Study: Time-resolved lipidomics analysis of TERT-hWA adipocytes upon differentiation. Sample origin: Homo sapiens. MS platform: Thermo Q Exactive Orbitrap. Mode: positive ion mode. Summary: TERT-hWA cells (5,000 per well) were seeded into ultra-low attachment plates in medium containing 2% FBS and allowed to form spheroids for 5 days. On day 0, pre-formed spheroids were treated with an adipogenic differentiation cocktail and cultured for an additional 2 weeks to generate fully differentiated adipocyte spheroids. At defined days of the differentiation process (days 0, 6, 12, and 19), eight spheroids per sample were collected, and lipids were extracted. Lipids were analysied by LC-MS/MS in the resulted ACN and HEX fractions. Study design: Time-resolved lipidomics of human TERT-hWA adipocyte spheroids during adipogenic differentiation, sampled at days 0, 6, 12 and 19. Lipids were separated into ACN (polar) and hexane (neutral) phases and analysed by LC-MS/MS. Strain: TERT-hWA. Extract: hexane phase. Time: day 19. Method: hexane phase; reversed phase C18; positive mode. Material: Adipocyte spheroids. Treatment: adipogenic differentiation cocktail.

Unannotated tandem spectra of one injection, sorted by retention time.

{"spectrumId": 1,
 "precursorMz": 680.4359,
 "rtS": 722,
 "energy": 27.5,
 "mz": [56.9164,57.0708,97.0056,97.0086,399.1191,400.1211,439.2042,455.1814,456.1848,495.2672,511.2445,512.2479,551.3298,555.3233,607.3921,611.3870,663.4536,667.4496],
 "int": [35,43,24,20,31,36,77,134,211,481,394,999,435,46,219,35,40,24]}

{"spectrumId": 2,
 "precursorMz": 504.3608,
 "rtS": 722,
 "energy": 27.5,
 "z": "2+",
 "mz": [74.0001,74.4938,89.0603,89.8542,90.7622,94.7714,96.3347,96.9224,97.0068,100.8508,103.0393,104.6448,106.9513,125.9737,128.5605,128.9541,135.5953,164.9207,171.8680,190.2467,232.8977,232.9082,269.4702,277.8559,291.5683,300.8963,338.6981,347.1780,369.7726,403.2402,409.7519,459.3037,466.8259,713.3262],
 "int": [96,125,111,104,91,105,92,359,319,101,107,116,120,107,119,130,102,174,92,104,230,771,101,108,105,999,144,727,140,420,123,125,120,135]}

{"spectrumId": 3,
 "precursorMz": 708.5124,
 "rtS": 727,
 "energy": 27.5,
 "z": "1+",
 "mz": [55.0297,97.0066,439.2050,495.2671,551.3299,555.3249,607.3919,611.3875,663.4548,667.4509],
 "int": [44,50,130,999,890,77,477,94,107,54]}

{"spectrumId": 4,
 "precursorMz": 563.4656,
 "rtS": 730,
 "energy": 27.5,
 "mz": [80.9486,88.9206,89.9866,90.9773,97.0077,101.1318,101.1353,139.0273,158.9649,216.9233,252.0331,282.2800,299.3065,300.6985,304.8325,308.2958,320.2494,330.9087,367.4339,387.3267,476.3503,563.4663],
 "int": [116,62,75,128,383,69,63,72,77,280,82,130,75,87,90,117,81,70,76,78,81,999]}

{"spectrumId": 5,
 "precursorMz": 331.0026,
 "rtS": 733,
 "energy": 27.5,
 "mz": [80.9485,97.0071,98.9848,100.9892,159.0211,159.0421,174.9927,176.9898,178.9023,204.9139,215.0832,216.0870],
 "int": [110,52,999,26,44,287,70,123,35,23,37,37]}

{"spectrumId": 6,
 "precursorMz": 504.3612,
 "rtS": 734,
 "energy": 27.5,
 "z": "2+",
 "mz": [89.0603,89.0726,96.9224,97.0064,106.9510,141.6450,147.0356,163.9791,164.9207,190.4062,197.8307,226.3390,229.9354,232.8970,232.9084,262.4011,300.8953,313.1503,313.6498,347.1769,369.4287,383.1427,386.9472,403.2407,407.2357,431.4382,463.2997,578.9263,631.5029,670.9517],
 "int": [105,72,312,218,69,71,74,77,149,78,70,84,79,325,999,106,840,74,79,438,90,74,72,266,200,84,102,83,84,90]}

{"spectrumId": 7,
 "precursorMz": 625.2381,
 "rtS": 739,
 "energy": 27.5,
 "mz": [73.0476,80.9487,88.1129,90.9774,91.0581,97.0070,133.1049,149.0452,158.9647,167.0559,168.0556,209.1026,216.9232,221.0848,222.0841,225.0434,226.0430,226.9519,227.0230,239.0955,240.0956,281.1426,282.1438,285.1010,286.1014,295.1033,296.1034,299.0626,300.0625,313.1142,314.1150,341.1094,342.1102,355.1605,356.0711,370.1241],
 "int": [65,59,36,118,186,112,36,85,121,391,56,155,271,153,73,633,272,327,53,999,454,135,73,116,52,162,119,268,192,62,52,38,38,38,32,67]}

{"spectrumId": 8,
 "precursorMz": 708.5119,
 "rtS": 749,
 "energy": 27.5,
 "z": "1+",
 "mz": [55.0283,55.0297,57.0708,74.0972,97.0069,232.8967,300.8960,439.2045,495.2670,495.3049,551.3301,555.3231,607.3926,611.3862,663.4564,667.4482],
 "int": [27,40,21,273,35,24,43,99,999,25,879,70,420,87,96,53]}

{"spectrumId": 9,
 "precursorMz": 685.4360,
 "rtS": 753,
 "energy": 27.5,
 "mz": [73.0476,90.9774,91.0581,97.0073,107.8634,133.1048,149.0453,167.0558,170.7901,209.1032,221.0850,225.0433,226.0434,226.9522,239.0957,240.0962,285.0106,285.1010,299.0621,300.0631,341.0173,342.0204,355.0707,356.0714,359.0288,360.0293,401.0757,415.1301,418.9953,419.0872,419.9955,420.0875,429.0905,430.0912,648.7968,685.4367],
 "int": [60,16,157,46,15,47,23,96,14,43,33,84,23,19,130,50,53,14,69,40,19,20,60,57,230,266,30,18,21,54,34,46,36,58,15,999]}

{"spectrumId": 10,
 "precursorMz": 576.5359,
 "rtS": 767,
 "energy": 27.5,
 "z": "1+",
 "mz": [77.9126,89.0602,94.9409,97.0079,126.1550,351.0942],
 "int": [303,343,363,999,324,315]}

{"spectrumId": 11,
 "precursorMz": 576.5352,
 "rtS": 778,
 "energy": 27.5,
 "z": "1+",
 "mz": [57.9900,58.0610,63.9344,97.0060,116.8384,117.0164,133.8518,149.0599,223.0836,230.1647,267.3248,296.1572,297.1851,411.7521],
 "int": [408,429,520,999,501,466,465,612,499,671,463,556,609,506]}

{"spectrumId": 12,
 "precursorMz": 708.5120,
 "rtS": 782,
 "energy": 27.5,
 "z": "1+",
 "mz": [55.0295,97.0054,97.0088,168.9556,232.8975,232.9081,300.8960,301.8274,368.8846,383.1427,417.9541,439.2053,495.2670,551.3300,555.3250,607.3926,611.3874,663.4545,667.4478,686.7672],
 "int": [43,39,62,21,23,24,83,20,30,21,20,110,999,797,107,467,104,156,70,24]}

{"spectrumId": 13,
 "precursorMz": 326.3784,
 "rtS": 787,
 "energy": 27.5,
 "mz": [59.0500,65.9278,65.9298,97.0079,98.9848,117.0914,159.0421,174.9925,235.0502,251.0006,326.3787],
 "int": [33,70,27,30,607,17,125,112,21,18,999]}

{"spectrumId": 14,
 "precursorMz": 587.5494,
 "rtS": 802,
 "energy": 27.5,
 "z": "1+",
 "mz": [97.0072,587.5503],
 "int": [6,999]}

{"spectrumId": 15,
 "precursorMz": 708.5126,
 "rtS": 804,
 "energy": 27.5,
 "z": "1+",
 "mz": [55.0284,55.0296,77.0582,90.9774,97.0063,97.0087,125.0757,139.9362,232.8976,242.9271,300.8960,439.2039,484.3953,495.2668,504.9553,517.9899,551.3297,555.3250,607.3926,611.3854,663.4520,667.4477],
 "int": [26,45,20,32,35,39,22,22,47,28,80,142,25,999,28,25,917,77,383,88,72,64]}

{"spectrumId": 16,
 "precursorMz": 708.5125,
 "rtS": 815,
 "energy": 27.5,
 "mz": [55.0295,77.0564,93.9675,97.0079,110.8871,158.9642,164.0255,178.2306,204.0728,226.9524,242.9258,281.7865,300.8962,439.2035,495.2672,551.3300,555.3242,579.0588,607.3445,607.3920,611.3849,663.4519,667.4508,687.7668],
 "int": [39,23,23,139,22,26,24,21,23,30,28,23,85,115,999,731,61,25,38,480,86,100,60,28]}

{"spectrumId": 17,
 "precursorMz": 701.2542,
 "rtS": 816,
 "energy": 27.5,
 "mz": [73.0477,91.0580,97.0056,97.0092,133.1047,149.0451,167.0558,168.0547,169.0526,209.1027,210.1030,221.0846,222.0853,223.0818,225.0434,226.0430,227.0229,227.0396,228.0410,239.0954,240.0951,241.0919,242.0936,281.1424,282.1427,285.1010,287.0977,295.1039,296.1035,297.1018,299.0623,300.0628,301.0592,302.0589,369.1232,370.1244],
 "int": [83,264,83,81,74,134,524,127,142,230,79,184,82,104,713,310,56,288,67,999,586,504,101,141,90,101,62,91,122,95,340,243,250,107,53,79]}

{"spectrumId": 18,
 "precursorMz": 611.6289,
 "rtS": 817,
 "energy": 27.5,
 "mz": [68.0806,73.0475,78.9733,91.0581,97.0070,128.9539,133.1045,149.0453,167.0560,229.0111,239.0956,281.1432,281.2947,282.2798,282.2995,283.2830,285.0107,286.0099,291.1158,299.0624,299.3061,300.3092,309.3266,310.3109,310.3304,311.3148,327.3376,328.3416,355.0707,356.0706,357.0692,416.1287,419.9961,457.2133,471.2031,566.5694],
 "int": [99,127,91,630,784,171,112,101,192,122,385,93,553,999,435,910,180,207,103,302,517,568,385,883,394,949,630,544,567,519,223,154,139,104,95,371]}

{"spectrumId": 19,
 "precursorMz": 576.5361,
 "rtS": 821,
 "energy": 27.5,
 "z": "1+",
 "mz": [69.0707,95.0860,97.0086,97.1018,123.1172,147.0677,148.8224,200.0280,211.9877,303.1944,344.7896,353.3444,361.4177,463.3021,555.2731,563.3627],
 "int": [779,748,999,606,705,562,619,680,604,551,564,503,604,615,518,650]}

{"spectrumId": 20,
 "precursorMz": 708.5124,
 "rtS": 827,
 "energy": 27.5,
 "mz": [55.0297,57.0707,59.9775,69.9422,84.1080,97.0058,97.0092,128.9536,232.8973,232.9080,242.9261,244.1842,256.9499,300.8958,355.7778,368.8843,437.3526,439.2048,443.6673,464.3824,495.2671,551.3301,555.3243,607.3920,611.3877,663.4517,667.4456],
 "int": [50,22,20,22,21,82,37,26,38,39,34,21,27,28,24,32,24,114,20,25,999,730,65,403,97,89,54]}

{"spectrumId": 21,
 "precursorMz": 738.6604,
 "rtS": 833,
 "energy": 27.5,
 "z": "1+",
 "mz": [60.0817,102.1283],
 "int": [43,999]}

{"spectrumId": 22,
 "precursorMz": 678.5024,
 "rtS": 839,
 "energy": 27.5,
 "mz": [97.0055,97.0083,119.9317,124.1161,134.9565,135.0026,139.0018,159.0457,314.8726,359.6861,515.5275,604.8451,633.8819,656.9420],
 "int": [454,999,349,324,381,396,478,392,371,384,365,393,487,421]}

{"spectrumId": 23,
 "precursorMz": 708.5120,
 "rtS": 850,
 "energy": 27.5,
 "mz": [55.0296,71.0807,90.9773,97.0059,97.0086,186.9882,189.0035,232.8971,232.9086,242.9258,291.8845,300.8962,437.4477,439.2042,495.2670,507.2776,551.3298,555.3231,607.3922,611.3856,663.4539,667.4461],
 "int": [48,25,30,45,57,27,26,77,36,41,29,48,33,120,999,34,844,129,413,126,85,45]}

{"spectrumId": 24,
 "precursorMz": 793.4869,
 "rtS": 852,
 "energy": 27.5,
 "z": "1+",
 "mz": [67.0553,90.9774,97.0066,108.9069,130.1597,157.0840,158.9640,161.2032,166.0545,180.8046,183.1747,226.9518,245.0283,265.0024,401.0531,537.2692,573.4207,659.5249],
 "int": [127,291,384,137,439,372,269,143,151,132,124,168,999,129,133,450,157,232]}

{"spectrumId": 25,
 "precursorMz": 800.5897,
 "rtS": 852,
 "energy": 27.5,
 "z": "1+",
 "mz": [86.9366,90.9774,97.0077,145.0085,216.9230,218.9199,226.9517,236.8176,453.2629,476.1154,476.1495,500.3898,574.7060],
 "int": [216,275,999,210,280,298,499,195,290,221,204,216,246]}

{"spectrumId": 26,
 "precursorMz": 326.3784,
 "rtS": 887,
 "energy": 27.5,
 "mz": [59.0500,65.9248,65.9267,97.0075,98.9848,101.0967,116.9952,117.0916,159.0421,174.9926,233.0365,235.0507,326.3787],
 "int": [33,15,70,27,590,17,19,15,134,125,13,14,999]}

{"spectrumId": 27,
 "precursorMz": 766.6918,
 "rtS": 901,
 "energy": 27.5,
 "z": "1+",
 "mz": [60.0817,102.1283],
 "int": [46,999]}

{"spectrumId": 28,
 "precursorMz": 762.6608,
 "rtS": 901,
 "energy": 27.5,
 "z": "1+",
 "mz": [65.9249,90.9773,97.0053,97.0086,133.0480,158.9645,167.0559,218.9199,226.9518,268.7590,277.8799,346.9764,392.6913,480.7354,555.5345,578.9211,694.2161],
 "int": [999,121,168,164,77,103,85,269,579,98,77,75,85,82,78,77,97]}

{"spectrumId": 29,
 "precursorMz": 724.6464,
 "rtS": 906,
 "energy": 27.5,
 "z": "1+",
 "mz": [59.0612,60.0451,60.0565,60.0817,63.0015,67.0482,78.0819,97.0066,158.0438,189.1404,303.8981,309.8260,403.4367,495.9404,513.5293,558.7858],
 "int": [69,24,74,999,28,26,32,55,30,29,27,32,29,29,33,35]}

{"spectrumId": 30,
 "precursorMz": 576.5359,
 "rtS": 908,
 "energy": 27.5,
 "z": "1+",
 "mz": [65.0837,83.0863,92.0626,97.0082,160.0574,234.0517,239.2226,240.2488,287.7142,422.1240,473.9551,506.7753],
 "int": [296,468,319,999,299,355,353,346,340,370,337,383]}

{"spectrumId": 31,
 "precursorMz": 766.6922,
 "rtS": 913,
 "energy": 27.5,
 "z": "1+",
 "mz": [60.0817,102.1283],
 "int": [58,999]}

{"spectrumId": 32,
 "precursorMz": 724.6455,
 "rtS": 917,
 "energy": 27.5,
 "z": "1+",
 "mz": [59.0612,60.0565,60.0817,83.0862,88.1129,97.0065,670.7237],
 "int": [44,57,999,30,36,50,22]}

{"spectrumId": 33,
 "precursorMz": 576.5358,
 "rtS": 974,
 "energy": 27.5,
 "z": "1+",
 "mz": [56.0763,67.0550,71.0864,83.0864,95.0862,97.0063,118.9719,125.1275,131.9079,133.8352,135.1164,222.8740,253.7163,395.8124,406.3540],
 "int": [371,511,557,449,859,999,452,443,452,431,480,417,409,471,517]}

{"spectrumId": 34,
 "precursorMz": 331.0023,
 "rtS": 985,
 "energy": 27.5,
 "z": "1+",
 "mz": [80.9485,97.0082,98.9848,100.9890,116.9951,159.0420,174.9922,176.9896,215.0838,216.0866,237.0477],
 "int": [53,23,999,25,41,219,67,128,31,30,31]}

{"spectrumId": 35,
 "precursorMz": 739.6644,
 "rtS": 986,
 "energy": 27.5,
 "mz": [55.0552,57.0708,67.0549,71.0864,81.0707,83.0863,90.9772,92.1259,95.0863,97.0061,97.0094,109.1020,121.1019,135.1171,136.1204,146.8370,226.9520,313.1180,345.1901,464.3824,465.3872,466.3933,467.4008,468.4052,551.4953,552.4993],
 "int": [354,457,325,528,727,353,360,288,523,999,481,306,329,787,585,299,402,299,334,387,962,711,488,409,525,716]}

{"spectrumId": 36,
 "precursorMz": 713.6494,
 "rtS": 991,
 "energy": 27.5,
 "mz": [57.0707,67.0550,71.8874,92.8700,95.0862,97.0077,99.0811,138.0993,151.1475,210.0179,339.7678,354.2136,418.3543,438.3657,439.3700,486.2992,606.0896,656.9402],
 "int": [466,374,311,283,560,999,386,312,338,286,368,354,347,552,666,384,346,401]}

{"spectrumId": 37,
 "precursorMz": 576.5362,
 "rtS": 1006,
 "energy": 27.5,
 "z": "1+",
 "mz": [65.9931,65.9951,71.0985,84.9624,97.0057,97.0089,102.0918,130.0519,139.8860,151.9925,169.0910,229.8966,239.0761,424.7920,437.0071,531.2568],
 "int": [944,999,141,157,307,329,187,190,174,190,155,164,235,171,168,199]}

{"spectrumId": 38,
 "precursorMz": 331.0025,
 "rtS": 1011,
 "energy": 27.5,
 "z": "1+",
 "mz": [80.9486,97.0069,98.9848,100.9889,116.9950,159.0420,174.9926,176.9896,178.9021,215.0833],
 "int": [57,62,999,32,24,267,92,119,24,32]}

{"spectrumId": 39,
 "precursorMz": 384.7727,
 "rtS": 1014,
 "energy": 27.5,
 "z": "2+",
 "mz": [57.0707,62.0609,64.1341,65.9221,67.7523,81.0705,84.0816,88.1128,95.0860,97.0075,102.0919,102.1283,123.1171,128.1074,131.8973,193.1394,202.1076,208.1140,208.4039,234.1779,234.6798,273.0290,284.1865,302.1959,319.3590,334.7278,342.9239,384.7726,402.2129,538.5717,585.3755,586.3800,600.9619,601.0141,603.7117,756.9489],
 "int": [21,75,21,260,22,43,20,25,29,106,999,54,145,57,20,41,133,23,21,80,22,78,65,30,22,44,24,493,34,22,232,66,23,21,24,29]}

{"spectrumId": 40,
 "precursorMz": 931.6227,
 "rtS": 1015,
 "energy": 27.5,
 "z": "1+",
 "mz": [103.5101,103.5140,916.5969,931.6231],
 "int": [22,39,7,999]}
